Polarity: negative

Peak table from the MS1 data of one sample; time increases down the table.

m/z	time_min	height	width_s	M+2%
190.928	8.05	7.1e0	5	-
278.787	8.05	2.0e0	4	-
146.940	8.06	1.3e1	6	-
430.791	8.06	3.0e0	6	-
117.930	8.07	1.8e1	2	-
104.933	8.07	3.0e0	3	-
129.880	8.08	3.2e0	4	-
564.137	8.08	3.0e0	3	-
189.866	8.08	4.1e0	7	-
457.804	8.08	4.1e0	6	-
119.913	8.09	4.1e0	5	-
165.873	8.09	3.0e0	5	-
100.932	8.10	2.2e1	6	-
440.836	8.10	3.0e0	4	-
145.929	8.11	1.3e1	6	-
110.941	8.11	3.0e0	4	-
125.927	8.12	1.4e1	5	-
231.880	8.13	2.0e0	6	-
144.922	8.14	1.5e1	7	-
534.098	8.14	2.0e0	5	-
103.918	8.15	1.7e1	5	-
134.988	8.15	1.1e1	3	-
183.020	8.15	9.0e0	5	-
135.900	8.15	8.1e0	5	-
165.905	8.15	4.1e0	4	-
149.908	8.15	3.0e0	3	-
218.874	8.16	1.1e1	5	-
162.981	8.17	1.6e1	8	-
101.939	8.17	8.1e0	3	-
161.867	8.17	6.3e0	6	-
1881.461	8.17	2.0e0	5	-
148.898	8.19	3.0e0	3	-
177.844	8.19	5.1e0	4	-
159.888	8.21	6.1e0	5	-
163.863	8.21	4.8e0	6	-
853.517	8.21	2.0e0	4	-
125.874	8.22	2.9e1	49	-
127.872	8.22	2.2e1	4	-
145.933	8.22	1.6e1	4	-
178.978	8.22	9.8e0	7	-
163.903	8.22	5.1e0	4	-
117.929	8.23	1.9e1	9	-
114.937	8.23	1.2e1	4	-
217.863	8.23	1.1e1	3	-
162.839	8.23	9.1e0	5	-
160.844	8.24	1.2e1	3	-
512.762	8.25	2.0e0	4	-
145.925	8.25	1.0e1	6	-
653.669	8.25	2.0e0	3	-
215.867	8.26	9.1e0	5	-
148.907	8.26	3.0e0	4	-
162.985	8.28	1.5e1	9	-
141.870	8.28	7.1e0	5	-
112.988	8.28	5.1e0	8	-
125.871	8.29	2.5e1	5	-
125.928	8.29	1.3e1	7	-
152.898	8.29	5.1e0	3	-
134.897	8.30	1.3e1	6	-
161.857	8.30	7.1e0	6	-
153.883	8.30	6.1e0	3	-
126.869	8.30	2.0e0	4	-
107.908	8.30	2.0e0	4	-
789.465	8.30	2.0e0	3	-
287.769	8.30	2.0e0	4	-
103.919	8.30	1.4e1	3	-
118.998	8.30	6.1e0	3	-
174.877	8.31	1.3e1	8	-
187.851	8.31	8.1e0	6	-
169.878	8.31	5.1e0	9	-
145.930	8.32	1.3e1	8	-
263.871	8.32	9.1e0	5	-
172.867	8.34	1.2e1	6	-
122.893	8.34	5.1e0	11	-
560.742	8.34	2.0e0	5	-
141.946	8.34	2.0e0	4	-
162.850	8.35	1.2e1	5	-
165.908	8.35	6.1e0	4	-
118.010	8.35	4.1e0	6	-
117.925	8.36	2.9e1	4	-
178.977	8.36	1.2e1	3	-
118.901	8.36	5.1e0	2	-
134.989	8.37	1.5e1	8	-
162.985	8.37	1.1e1	4	-
163.860	8.37	7.1e0	5	-
147.938	8.37	5.1e0	4	-
127.944	8.37	4.1e0	3	-
183.015	8.38	1.4e1	4	-
350.816	8.38	2.0e0	4	-
134.895	8.39	1.7e1	3	-
103.923	8.39	1.2e1	5	-
174.881	8.39	1.1e1	7	-
147.896	8.39	4.1e0	8	-
1015.510	8.39	2.0e0	4	-
560.742	8.39	2.0e0	5	-
105.936	8.41	4.1e0	6	-
179.844	8.41	4.1e0	5	-
215.867	8.42	1.2e1	5	-
190.932	8.42	7.1e0	5	-
159.887	8.42	6.1e0	4	-
100.935	8.43	2.3e1	17	-
